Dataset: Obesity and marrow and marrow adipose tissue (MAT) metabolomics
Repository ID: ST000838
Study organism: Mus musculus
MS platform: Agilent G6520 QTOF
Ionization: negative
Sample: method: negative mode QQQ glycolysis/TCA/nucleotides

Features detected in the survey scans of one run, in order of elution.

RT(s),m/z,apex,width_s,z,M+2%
752,419.212,9.0e2,47,-,-
753,195.037,1.1e3,7,-,-
753,445.231,1.1e3,20,-,-
753,348.878,8.9e2,24,-,-
754,285.107,9.6e2,6,-,-
754,289.101,8.9e2,5,-,-
755,285.101,8.9e2,27,-,-
755,290.074,8.4e2,16,-,-
756,177.039,1.1e3,32,-,-
756,360.147,9.6e2,47,-,-
756,673.351,7.5e2,40,-,-
757,460.232,1.1e3,26,-,-
757,380.979,8.4e2,39,-,-
757,484.238,8.0e2,21,-,-
757,338.899,7.8e2,44,-,-
758,250.044,1.1e3,15,-,-
758,504.287,9.4e2,8,-,-
758,446.236,9.3e2,14,-,-
758,491.273,7.2e2,12,-,-
759,155.867,7.1e2,40,-,-
759,545.288,6.9e2,6,-,-
760,209.068,1.1e3,15,-,-
760,201.803,6.7e2,18,-,-
761,463.267,1.2e3,11,-,-
761,699.352,8.2e2,19,-,-
761,358.160,7.8e2,7,-,-
762,335.906,1.0e3,21,-,-
762,337.900,8.3e2,14,-,-
762,276.936,7.6e2,24,-,-
762,401.202,6.8e2,17,-,-
763,637.348,9.1e2,59,1,-
763,297.827,6.8e2,34,-,-
765,531.297,1.2e3,24,-,-
765,473.266,1.0e3,13,-,-
765,328.962,9.4e2,81,-,-
765,374.148,9.2e2,29,-,-
766,471.260,1.2e3,44,-,-
766,275.057,8.5e2,15,-,-
766,391.124,8.4e2,29,-,-
767,297.031,8.6e2,29,-,-
767,241.219,7.9e2,17,-,-
767,343.104,7.4e2,23,-,-
768,586.343,8.3e2,8,-,-
768,605.346,7.7e2,88,-,-
768,262.071,7.6e2,24,-,-
768,432.268,7.2e2,17,-,-
769,546.305,8.1e2,33,-,-
770,195.036,1.1e3,12,-,-
770,309.104,1.0e3,39,-,-
770,193.058,9.6e2,12,-,-
770,485.267,8.0e2,83,-,-
772,530.306,1.1e3,12,-,-
772,622.328,9.7e2,24,-,-
772,360.146,8.9e2,21,-,-
772,198.961,7.6e2,10,-,-
773,209.066,1.0e3,66,-,-
773,225.054,7.6e2,14,-,-
774,516.276,9.0e2,18,-,-
774,306.063,7.8e2,19,-,-
774,415.186,7.3e2,6,-,-
774,315.116,6.8e2,10,-,-
775,119.020,1.3e3,110,-,-
775,460.238,1.0e3,11,-,-
775,446.244,1.0e3,11,-,-
775,445.236,1.0e3,10,-,-
775,275.107,8.8e2,45,-,-
775,459.205,7.8e2,20,-,-
776,257.823,1.3e3,18,-,-
776,504.280,1.2e3,37,-,-
776,313.912,1.1e3,53,-,-
776,153.870,8.8e2,27,-,-
776,586.348,8.8e2,72,-,-
776,404.999,7.0e2,15,-,-
777,458.223,1.2e3,73,-,-
777,367.068,1.1e3,73,-,-
777,219.847,8.6e2,46,-,-
777,329.928,7.5e2,21,-,-
777,128.034,6.7e2,14,-,-
778,293.896,7.4e2,23,-,-
778,330.091,7.1e2,6,-,-
779,195.038,1.2e3,27,-,-
779,499.276,9.1e2,42,-,-
779,514.284,7.3e2,14,-,-
779,156.948,7.0e2,19,-,-
779,221.844,6.7e2,14,-,-
780,622.336,9.3e2,8,-,-
780,348.883,8.2e2,9,-,-
780,318.067,8.1e2,8,-,-
780,432.269,8.0e2,21,-,-
780,193.055,7.5e2,12,-,-
780,636.366,6.9e2,28,-,-
781,516.286,9.8e2,11,-,-
782,699.361,9.6e2,45,-,-
782,416.271,9.0e2,95,-,-
782,401.199,6.7e2,8,-,-
783,285.101,8.1e2,23,-,-
783,664.340,7.0e2,12,-,-
784,468.245,7.7e2,85,-,-
784,532.306,7.3e2,32,-,-
785,257.930,1.2e3,41,-,-
785,372.136,1.0e3,9,-,-
785,729.362,9.1e2,91,-,-
785,270.901,7.5e2,13,-,-
785,330.087,7.4e2,7,-,-
786,528.283,7.8e2,24,-,-
786,518.276,7.1e2,9,-,-
787,446.239,1.2e3,14,-,-
787,419.212,1.0e3,15,-,-
788,543.296,1.0e3,30,-,-
788,289.101,8.3e2,11,-,-
788,516.280,8.2e2,15,-,-
788,291.099,6.8e2,17,-,-
789,460.241,8.9e2,7,-,-
790,445.238,1.0e3,10,-,-
790,605.349,7.6e2,35,-,-
790,447.262,7.4e2,27,-,-
790,417.185,7.4e2,58,-,-
790,275.111,7.0e2,10,-,-
790,458.226,9.7e2,17,-,-
790,331.920,6.9e2,8,-,-
791,348.093,6.9e2,16,-,-
792,499.285,7.5e2,7,-,-
792,519.273,7.3e2,10,-,-
792,358.156,6.7e2,7,-,-
793,460.233,8.5e2,11,-,-
793,511.285,6.9e2,57,-,-
794,530.305,1.0e3,20,-,-
795,421.222,9.1e2,19,-,-
796,281.250,6.9e2,7,-,-
797,253.021,1.1e3,10,-,-
797,528.282,6.8e2,10,-,-
798,500.266,9.4e2,15,-,-
798,380.978,9.4e2,119,-,-
799,474.247,1.2e3,45,-,-
799,443.206,7.4e2,7,-,-
801,372.140,9.3e2,53,-,-
801,418.234,7.0e2,5,-,-
801,485.265,6.8e2,14,-,-
802,519.273,8.0e2,10,-,-
802,293.893,7.6e2,17,-,-
802,541.281,7.0e2,10,-,-
803,462.269,1.2e3,149,-,-
803,516.283,9.4e2,8,-,-
803,637.351,9.3e2,10,-,-
803,294.892,8.2e2,36,-,-
803,136.935,7.5e2,6,-,-
806,473.265,1.2e3,20,-,-
806,504.280,9.8e2,25,-,-
806,318.070,9.4e2,22,-,-
806,459.214,7.8e2,8,-,-
806,544.306,7.8e2,13,-,-
807,291.098,1.0e3,13,-,-
807,219.848,9.3e2,15,-,-
807,546.310,8.3e2,46,-,-
807,180.992,7.6e2,52,-,-
807,276.935,7.2e2,19,-,-
808,367.071,1.1e3,7,-,-
808,391.123,7.9e2,55,-,-
808,352.860,7.0e2,17,-,-
809,530.311,1.2e3,10,-,-
809,313.909,1.1e3,39,-,-
810,195.037,9.6e2,16,-,-
810,431.184,8.3e2,6,-,-
810,174.059,7.5e2,10,-,-
810,374.143,6.8e2,10,-,-
811,530.305,1.2e3,14,-,-
811,328.020,1.1e3,21,-,-
811,348.877,1.1e3,36,-,-
811,419.219,1.1e3,9,-,-
811,330.085,9.4e2,14,-,-
811,219.846,8.8e2,13,-,-
811,230.988,6.9e2,36,-,-
812,360.142,1.0e3,27,-,-
812,637.340,8.0e2,16,-,-
813,360.147,9.6e2,17,-,-
813,289.096,9.5e2,8,-,-
813,233.055,8.2e2,9,-,-
813,665.343,7.1e2,12,-,-
814,490.285,1.0e3,11,-,-
814,128.036,9.3e2,53,-,-
814,402.143,7.3e2,22,-,-
815,259.924,1.3e3,95,-,-
815,471.261,1.2e3,37,-,-
815,622.328,7.9e2,53,-,-
816,270.900,1.2e3,8,-,-
816,276.936,7.8e2,17,-,-
816,297.032,7.0e2,39,-,-
816,221.844,7.0e2,11,-,-
817,250.044,1.1e3,11,-,-
817,416.269,1.1e3,8,-,-
817,263.056,9.4e2,38,-,-
817,544.298,7.8e2,26,-,-
817,459.210,7.8e2,16,-,-
817,418.228,7.5e2,9,-,-
817,477.269,7.0e2,17,-,-
818,499.275,8.0e2,30,-,-
818,174.060,7.5e2,7,-,-
819,235.924,1.1e3,83,-,-
819,325.182,7.3e2,15,-,-
819,405.000,6.7e2,19,-,-
820,346.096,1.2e3,78,-,-
820,291.104,6.9e2,17,-,-
821,290.071,1.1e3,20,-,-
821,623.325,8.0e2,59,-,-
821,214.918,7.4e2,7,-,-
822,281.252,9.4e2,48,-,-
823,462.273,1.2e3,19,-,-
823,208.073,1.1e3,18,-,-
823,519.277,7.9e2,10,-,-
823,201.805,7.0e2,55,-,-
824,299.822,8.2e2,60,-,-
824,331.920,6.8e2,13,-,-
825,504.278,1.1e3,7,-,-
825,445.239,1.1e3,29,-,-
825,499.281,1.0e3,11,-,-
825,431.181,1.0e3,29,-,-
827,263.058,8.4e2,9,-,-
827,294.895,7.2e2,9,-,-
828,136.891,1.1e3,49,-,-
828,236.921,9.3e2,32,-,-
828,333.108,7.5e2,21,-,-
828,348.093,7.4e2,31,-,-
829,673.351,9.9e2,40,-,-
829,338.900,9.0e2,60,-,-
829,491.273,7.7e2,31,-,-
830,530.315,1.2e3,12,-,-
830,460.236,1.1e3,41,-,-
830,328.020,8.9e2,21,-,-
830,485.264,8.5e2,13,-,-
830,333.113,7.5e2,12,-,-
831,356.998,1.1e3,97,-,-
831,419.214,1.1e3,40,-,-
831,177.040,9.9e2,38,-,-
831,358.159,8.7e2,51,-,-
831,193.057,7.9e2,127,-,-
832,365.892,1.1e3,69,-,-
832,360.141,8.8e2,14,-,-
832,289.098,8.6e2,18,-,-
832,291.099,7.8e2,16,-,-
833,474.250,1.1e3,5,-,-
833,340.039,8.6e2,145,-,-
834,473.264,1.1e3,8,-,-
834,253.007,1.1e3,11,-,-
834,195.035,1.1e3,25,-,-
834,318.071,9.8e2,22,-,-
835,516.281,9.7e2,34,-,-
835,442.870,6.9e2,30,3,-
836,177.042,9.4e2,10,-,-
836,498.247,7.5e2,21,-,-
836,430.978,6.8e2,15,-,-
837,209.066,1.1e3,60,-,-
837,499.272,1.0e3,19,-,-
837,330.083,8.4e2,10,-,-
837,605.346,7.2e2,48,-,-
837,377.091,7.1e2,42,-,-
838,346.100,1.1e3,8,-,-
838,519.271,7.9e2,7,-,-
838,511.286,6.8e2,6,-,-
839,673.354,9.6e2,4,-,-
839,418.227,8.7e2,8,-,-
840,663.349,1.2e3,60,-,-
840,446.238,1.2e3,44,-,-
840,473.269,1.1e3,5,-,-
840,128.034,9.3e2,20,-,-
840,358.162,8.4e2,16,-,-
840,546.313,6.9e2,16,-,-
842,330.976,1.1e3,41,-,-
842,446.245,9.8e2,27,-,-
842,665.343,6.8e2,5,-,-
843,447.261,8.5e2,14,-,-
844,153.871,1.0e3,12,-,-
844,348.100,8.7e2,6,-,-
844,156.946,7.3e2,52,-,-
845,519.279,7.0e2,8,-,-
845,401.205,6.9e2,10,-,-
846,275.107,8.3e2,29,-,-
846,374.145,7.5e2,44,-,-
846,367.888,6.8e2,38,-,-
846,586.343,6.7e2,14,-,-
847,416.272,1.1e3,53,-,-
847,458.222,1.0e3,68,-,-
847,313.911,1.0e3,19,-,-
847,174.060,7.2e2,12,-,-
848,259.819,8.5e2,50,-,-
849,276.935,8.8e2,28,-,-
849,285.102,7.6e2,32,-,-
849,328.026,7.2e2,9,-,-
850,260.921,8.9e2,143,-,-
850,294.892,8.5e2,37,-,-
850,673.345,8.3e2,12,-,-
850,421.225,8.1e2,62,-,-
851,343.111,6.8e2,7,-,-
852,346.096,1.1e3,16,-,-
852,473.269,1.0e3,12,-,-
852,729.362,8.8e2,61,1,-
852,328.019,8.3e2,12,-,-
852,236.921,8.2e2,35,-,-
853,311.907,1.2e3,9,-,-
853,518.278,6.9e2,7,-,-
854,471.256,1.2e3,12,-,-
854,519.285,8.1e2,7,-,-
854,753.384,7.5e2,118,-,-
854,318.075,7.5e2,14,-,-
854,263.058,7.3e2,41,-,-
855,500.261,8.7e2,19,-,-
855,268.088,6.8e2,21,-,-
855,230.986,6.7e2,23,-,-
856,136.891,1.2e3,18,-,-
856,360.146,1.1e3,42,-,-
856,516.285,9.4e2,8,-,-
856,417.188,7.1e2,12,-,-
857,449.293,8.3e2,35,-,-
857,532.313,8.0e2,24,-,-
858,208.074,8.8e2,68,-,-
858,485.267,8.6e2,29,-,-
858,275.056,8.3e2,122,-,-
858,285.106,7.1e2,7,-,-
859,252.979,1.0e3,14,-,-
859,544.300,8.3e2,20,-,-
859,319.095,7.4e2,29,-,-
860,415.180,1.0e3,75,-,-
860,491.271,8.9e2,27,-,-
861,198.957,1.2e3,92,-,-
861,259.927,9.3e2,7,-,-
861,514.293,9.0e2,9,-,-
861,214.920,8.8e2,14,-,-
861,290.075,6.8e2,10,-,-
862,475.280,8.7e2,33,-,-
862,765.345,7.5e2,21,-,-
863,445.236,1.2e3,43,-,-
863,177.042,9.8e2,16,-,-
864,196.996,8.2e2,82,-,-
864,352.860,7.1e2,68,-,-
865,473.263,1.2e3,23,-,-
865,405.000,7.3e2,6,-,-
865,325.184,7.1e2,9,-,-
865,172.844,6.8e2,20,-,-
866,337.903,1.2e3,94,-,-
866,419.213,1.1e3,7,-,-
866,415.183,9.1e2,27,-,-
866,500.277,8.2e2,8,-,-
866,156.948,7.5e2,48,-,-
866,519.269,7.2e2,11,-,-
866,581.359,7.0e2,25,-,-
867,516.279,1.2e3,27,-,-
867,460.238,1.1e3,44,-,-
867,432.267,7.5e2,17,-,-
867,433.184,6.9e2,10,-,-
867,665.336,6.8e2,27,-,-
868,297.030,7.1e2,6,-,-
868,358.163,7.1e2,9,-,-
868,368.883,6.7e2,10,-,-
869,177.038,9.9e2,21,-,-
869,637.349,9.5e2,62,1,-
869,546.313,7.3e2,32,-,-
869,201.804,7.2e2,64,-,-
870,221.845,8.5e2,67,-,-
870,285.099,7.8e2,26,-,-
871,119.018,1.2e3,37,-,-
871,289.097,9.5e2,15,-,-
871,275.107,8.4e2,17,-,-
871,434.302,7.2e2,8,-,-
871,260.921,7.0e2,23,-,-
872,434.293,8.1e2,8,-,-
873,528.287,7.4e2,48,-,-
874,544.294,9.2e2,15,-,-
874,519.279,6.9e2,14,-,-
875,346.096,1.3e3,98,-,-
876,447.267,7.8e2,11,-,-
877,446.239,1.2e3,64,-,-
877,474.244,1.2e3,19,-,-
877,514.285,8.7e2,21,-,-
878,416.270,1.1e3,32,-,-
878,418.227,8.1e2,19,-,-
878,318.070,8.0e2,24,-,-
878,338.896,7.0e2,16,-,-
878,269.249,6.9e2,40,-,-
879,259.921,8.8e2,5,-,-
879,174.061,7.2e2,67,-,-
880,270.908,1.2e3,9,-,-
880,544.302,9.5e2,5,-,-
880,390.254,9.2e2,40,-,-
881,306.063,8.2e2,90,-,-
881,447.257,8.1e2,6,-,-
882,418.233,9.7e2,9,-,-
882,230.989,8.6e2,25,-,-
883,259.924,9.6e2,18,-,-
883,155.948,9.4e2,94,-,-
883,622.328,7.6e2,12,-,-
883,328.024,6.8e2,34,-,-
884,358.159,1.0e3,47,-,-
884,404.232,8.1e2,7,-,-
884,664.345,7.6e2,41,-,-
884,225.047,7.5e2,27,-,-
884,558.319,6.6e2,12,-,-
885,275.104,9.9e2,7,-,-
885,518.285,8.6e2,20,-,-
885,169.835,8.0e2,40,-,-
885,442.869,7.7e2,69,3,-
885,432.266,7.0e2,27,-,-
